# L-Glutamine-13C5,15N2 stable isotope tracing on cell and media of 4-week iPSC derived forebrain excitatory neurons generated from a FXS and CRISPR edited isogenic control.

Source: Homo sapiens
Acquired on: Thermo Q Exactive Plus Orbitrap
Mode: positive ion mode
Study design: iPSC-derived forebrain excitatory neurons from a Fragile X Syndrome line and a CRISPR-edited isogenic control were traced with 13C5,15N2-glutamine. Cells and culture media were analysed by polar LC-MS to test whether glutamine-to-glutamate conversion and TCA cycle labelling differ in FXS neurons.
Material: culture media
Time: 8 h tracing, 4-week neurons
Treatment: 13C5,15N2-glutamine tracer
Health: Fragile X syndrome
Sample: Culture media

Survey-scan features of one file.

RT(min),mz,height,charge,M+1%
3.47,206.067,4.9e4,-,-
3.47,439.327,4.7e4,-,-
3.47,215.158,4.6e4,-,-
3.50,128.954,5.9e5,-,-
3.50,244.154,1.6e5,-,-
3.50,74.072,4.3e4,-,-
3.52,139.050,3.6e5,-,-
3.52,73.085,1.1e5,-,-
3.52,320.295,7.7e4,-,-
3.52,343.306,6.6e4,-,-
3.52,680.479,6.4e4,-,-
3.52,111.044,4.0e4,-,-
3.55,273.070,1.5e5,-,-
3.55,187.098,7.0e4,-,-
3.55,197.103,5.4e4,-,-
3.55,104.037,4.9e4,-,-
3.55,253.128,4.9e4,-,-
3.57,144.928,1.9e5,-,-
3.57,120.056,8.9e4,-,-
3.57,284.961,5.8e4,-,-
3.59,106.087,4.1e5,-,-
3.59,252.109,3.4e5,-,-
3.59,146.027,3.2e5,-,-
3.59,93.045,5.3e4,-,-
3.59,326.280,4.7e4,-,-
3.59,210.112,4.2e4,-,-
3.59,848.767,4.1e4,-,-
3.62,121.040,5.3e5,-,-
3.62,134.081,4.2e5,-,-
3.62,81.070,7.2e4,-,-
3.62,238.108,6.1e4,-,-
3.62,195.088,5.1e4,-,-
3.62,167.107,4.9e4,-,-
3.62,133.101,4.7e4,-,-
3.64,170.081,2.8e5,-,-
3.64,206.067,5.8e4,-,-
3.64,209.154,5.3e4,-,-
3.67,176.092,1.7e5,-,-
3.67,436.342,7.1e4,-,-
3.67,267.064,5.1e4,-,-
